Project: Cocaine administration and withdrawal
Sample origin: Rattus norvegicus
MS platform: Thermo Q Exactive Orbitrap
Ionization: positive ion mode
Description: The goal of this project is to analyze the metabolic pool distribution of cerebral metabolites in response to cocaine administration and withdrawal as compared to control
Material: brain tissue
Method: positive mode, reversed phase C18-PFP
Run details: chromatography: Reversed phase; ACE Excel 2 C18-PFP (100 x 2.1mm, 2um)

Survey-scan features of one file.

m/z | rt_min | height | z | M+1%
506.5 | 2.90 | 1.6e6 | - | -
592.5 | 2.90 | 8.4e5 | - | -
674.9 | 2.90 | 6.6e5 | - | -
634.9 | 2.90 | 5.4e5 | - | -
667.1 | 2.90 | 4.5e5 | 1 | 29
570.7 | 2.90 | 3.7e5 | 1 | 14
789.9 | 2.90 | 3.4e5 | 1 | 7
474.2 | 2.90 | 1.6e5 | - | -
793.3 | 2.91 | 7.1e5 | 1 | 14
973.0 | 2.91 | 6.6e5 | 1 | 8
811.1 | 2.91 | 3.5e5 | - | -
500.7 | 2.91 | 2.0e5 | - | -
669.7 | 2.91 | 1.9e5 | 1 | 35
792.9 | 2.92 | 3.3e5 | - | -
624.4 | 2.92 | 3.2e5 | - | -
634.4 | 2.92 | 1.6e5 | - | -
468.6 | 2.92 | 1.8e5 | 1 | 27
624.2 | 2.92 | 1.5e5 | - | -
655.1 | 2.93 | 2.1e6 | - | -
546.0 | 2.93 | 5.9e5 | - | -
818.6 | 2.94 | 2.6e6 | - | -
675.7 | 2.94 | 3.6e5 | - | -
817.8 | 2.94 | 2.4e5 | - | -
756.1 | 2.94 | 1.8e5 | - | -
375.2 | 2.94 | 1.4e5 | - | -
567.2 | 2.94 | 3.0e5 | - | -
755.4 | 2.94 | 1.8e5 | - | -
900.7 | 2.94 | 1.5e5 | 1 | 54
244.0 | 2.95 | 9.5e6 | 1 | 15
246.0 | 2.95 | 8.9e6 | 1 | 9
642.0 | 2.95 | 6.4e5 | - | -
855.4 | 2.95 | 5.5e5 | - | -
488.6 | 2.95 | 2.6e5 | - | -
513.9 | 2.96 | 3.1e5 | - | -
195.9 | 2.96 | 2.0e5 | - | -
441.9 | 2.96 | 1.5e5 | - | -
877.6 | 2.96 | 1.3e6 | - | -
876.9 | 2.96 | 2.5e5 | - | -
197.1 | 2.96 | 1.5e5 | - | -
702.3 | 2.97 | 1.2e6 | - | -
432.2 | 2.97 | 5.1e5 | 1 | 21
585.5 | 2.97 | 3.6e5 | - | -
734.5 | 2.98 | 1.6e5 | - | -
599.6 | 2.98 | 3.0e6 | - | -
798.9 | 2.98 | 1.7e6 | - | -
479.7 | 2.98 | 5.9e5 | 1 | 9
798.3 | 2.98 | 2.1e5 | - | -
613.5 | 2.98 | 2.1e5 | 1 | 36
850.8 | 2.99 | 4.0e5 | - | -
724.2 | 2.99 | 1.6e5 | 1 | 31
511.1 | 3.00 | 4.1e5 | - | -
599.0 | 3.00 | 2.7e5 | - | -
638.6 | 3.00 | 9.0e5 | - | -
909.9 | 3.00 | 4.2e5 | - | -
729.7 | 3.00 | 1.6e5 | - | -
683.0 | 3.01 | 1.1e6 | - | -
546.5 | 3.01 | 4.4e5 | 1 | 16
632.6 | 3.01 | 1.9e5 | 1 | 37
708.8 | 3.02 | 7.1e5 | - | -
600.7 | 3.02 | 1.7e5 | 1 | 58
682.3 | 3.02 | 3.1e5 | - | -
531.9 | 3.02 | 2.4e5 | 1 | 11
590.0 | 3.02 | 1.7e5 | - | -
596.1 | 3.03 | 3.0e6 | - | -
794.2 | 3.03 | 1.8e6 | - | -
794.8 | 3.03 | 8.8e5 | - | -
477.0 | 3.03 | 5.3e5 | - | -
590.3 | 3.04 | 3.5e5 | - | -
786.4 | 3.04 | 2.9e5 | - | -
793.4 | 3.04 | 1.8e5 | - | -
729.0 | 3.04 | 1.6e5 | - | -
237.1 | 3.04 | 2.8e5 | 1 | 18
603.3 | 3.04 | 1.6e5 | - | -
787.0 | 3.04 | 1.6e5 | 1 | 31
684.8 | 3.04 | 1.4e5 | 1 | 52
679.4 | 3.05 | 1.1e6 | - | -
595.3 | 3.05 | 3.5e5 | - | -
558.1 | 3.05 | 3.0e5 | - | -
214.1 | 3.05 | 1.7e5 | - | -
543.7 | 3.06 | 5.1e5 | - | -
754.4 | 3.06 | 5.0e5 | 1 | 20
905.3 | 3.06 | 5.0e5 | - | -
603.8 | 3.06 | 3.1e5 | - | -
96.0 | 3.06 | 1.9e5 | - | -
673.5 | 3.06 | 1.7e5 | - | -
767.6 | 3.07 | 8.3e5 | - | -
959.1 | 3.07 | 4.1e5 | - | -
713.6 | 3.07 | 2.7e5 | 1 | 69
771.1 | 3.08 | 2.7e6 | - | -
639.8 | 3.08 | 4.0e5 | - | -
767.0 | 3.08 | 2.6e5 | - | -
617.0 | 3.08 | 8.1e5 | - | -
770.6 | 3.09 | 8.1e5 | - | -
811.4 | 3.09 | 1.9e5 | - | -
736.1 | 3.10 | 5.1e5 | - | -
476.3 | 3.10 | 4.0e5 | 1 | 22
589.2 | 3.10 | 3.0e5 | - | -
591.7 | 3.10 | 2.0e5 | - | -
980.9 | 3.10 | 1.9e5 | 1 | 54
609.0 | 3.10 | 2.0e5 | - | -
761.5 | 3.12 | 1.3e6 | - | -
609.4 | 3.12 | 6.8e5 | 1 | 6
651.2 | 3.12 | 2.8e5 | - | -
813.5 | 3.12 | 7.8e5 | 1 | 18
761.0 | 3.12 | 2.1e5 | - | -
586.5 | 3.12 | 1.9e5 | - | -
976.1 | 3.12 | 1.5e5 | - | -
732.6 | 3.13 | 6.0e5 | - | -
586.3 | 3.13 | 2.9e5 | - | -
976.6 | 3.14 | 1.7e5 | 1 | 17
855.2 | 3.14 | 1.5e5 | - | -
684.3 | 3.14 | 1.4e5 | 1 | 32
234.0 | 3.15 | 3.6e6 | 1 | 11
217.1 | 3.15 | 2.2e6 | 1 | 11
139.2 | 3.15 | 6.2e5 | 1 | 9
267.1 | 3.15 | 5.8e5 | 1 | 14
811.1 | 3.15 | 3.9e5 | - | -
758.4 | 3.15 | 3.8e5 | 1 | 22
662.8 | 3.15 | 2.4e5 | 1 | 14
160.2 | 3.15 | 2.3e5 | - | -
649.3 | 3.15 | 2.3e5 | - | -
239.2 | 3.15 | 2.2e5 | 1 | 12
376.1 | 3.15 | 2.1e5 | 1 | 32
795.6 | 3.15 | 1.8e5 | 1 | 43
823.9 | 3.15 | 1.6e5 | 1 | 26
726.6 | 3.15 | 1.4e5 | 1 | 33
757.9 | 3.16 | 1.2e6 | - | -
606.5 | 3.16 | 6.2e5 | - | -
757.4 | 3.17 | 4.3e5 | - | -
751.9 | 3.17 | 2.1e5 | - | -
752.4 | 3.18 | 1.5e5 | - | -
520.3 | 3.20 | 3.4e5 | 1 | 24
307.3 | 3.20 | 1.8e5 | 1 | 25
722.0 | 3.22 | 4.5e5 | - | -
902.1 | 3.22 | 4.2e5 | - | -
601.7 | 3.22 | 2.1e5 | 1 | 15
587.9 | 3.23 | 1.4e5 | - | -
236.0 | 3.23 | 2.5e5 | 1 | 14
583.3 | 3.23 | 1.6e5 | - | -
719.0 | 3.25 | 5.1e5 | 1 | 10
898.4 | 3.25 | 5.1e5 | - | -
599.4 | 3.25 | 2.2e5 | 1 | 9
898.8 | 3.25 | 4.4e5 | 1 | 11
564.3 | 3.30 | 2.6e5 | 1 | 31
741.1 | 3.30 | 2.0e5 | 1 | 36
151.2 | 3.35 | 1.3e6 | 1 | 20
150.3 | 3.35 | 1.4e5 | - | -
608.4 | 3.39 | 1.8e5 | 1 | 34
313.2 | 3.39 | 1.5e5 | - | -
760.0 | 3.40 | 1.6e5 | 1 | 73
817.2 | 3.42 | 1.9e5 | 1 | 29
247.1 | 3.43 | 2.0e5 | 1 | 17
263.9 | 3.43 | 1.5e5 | - | -
470.0 | 3.45 | 5.3e5 | 1 | 25
453.4 | 3.45 | 4.1e5 | 1 | 29
475.4 | 3.45 | 1.8e5 | 1 | 24
335.3 | 3.47 | 2.6e5 | - | -
130.3 | 3.48 | 1.6e5 | - | -
850.0 | 3.49 | 3.5e5 | - | -
181.2 | 3.50 | 1.1e7 | - | -
198.0 | 3.50 | 1.0e7 | 1 | 24
182.2 | 3.50 | 2.8e6 | 1 | 15
203.1 | 3.50 | 8.3e5 | - | -
360.8 | 3.50 | 7.8e5 | 1 | 32
382.9 | 3.50 | 3.3e5 | - | -
167.2 | 3.50 | 2.5e5 | - | -
708.5 | 3.50 | 2.5e5 | 1 | 15
204.2 | 3.50 | 2.4e5 | - | -
595.9 | 3.50 | 2.3e5 | - | -
596.9 | 3.50 | 2.1e5 | - | -
594.9 | 3.50 | 2.1e5 | - | -
359.5 | 3.50 | 1.7e5 | - | -
767.1 | 3.50 | 1.6e5 | 1 | 18
597.9 | 3.50 | 1.6e5 | 1 | 57
383.9 | 3.50 | 1.6e5 | - | -
180.2 | 3.51 | 1.5e6 | - | -
377.5 | 3.51 | 5.4e5 | 1 | 39
135.2 | 3.51 | 4.7e5 | - | -
737.5 | 3.51 | 3.9e5 | - | -
151.2 | 3.51 | 3.4e5 | - | -
594.0 | 3.51 | 2.2e5 | - | -
134.3 | 3.51 | 1.6e5 | - | -
850.3 | 3.52 | 3.0e5 | 1 | 12
357.3 | 3.55 | 3.4e5 | - | -
389.3 | 3.57 | 1.4e5 | - | -
379.3 | 3.61 | 2.8e5 | 1 | 35
884.8 | 3.61 | 1.4e5 | - | -
690.8 | 3.62 | 2.3e5 | - | -
829.0 | 3.63 | 1.1e6 | - | -
861.3 | 3.63 | 2.2e5 | 1 | 26
145.2 | 3.64 | 3.7e5 | - | -
401.3 | 3.68 | 3.1e5 | 1 | 33
836.6 | 3.71 | 2.5e5 | 1 | 21
669.5 | 3.71 | 1.6e5 | - | -
96.8 | 3.72 | 9.9e5 | 1 | 3
280.3 | 3.72 | 2.3e5 | 1 | 26
95.9 | 3.72 | 1.7e5 | - | -
183.0 | 3.73 | 1.4e5 | - | -
150.1 | 3.74 | 7.0e6 | - | -
151.2 | 3.74 | 1.5e6 | 1 | 14
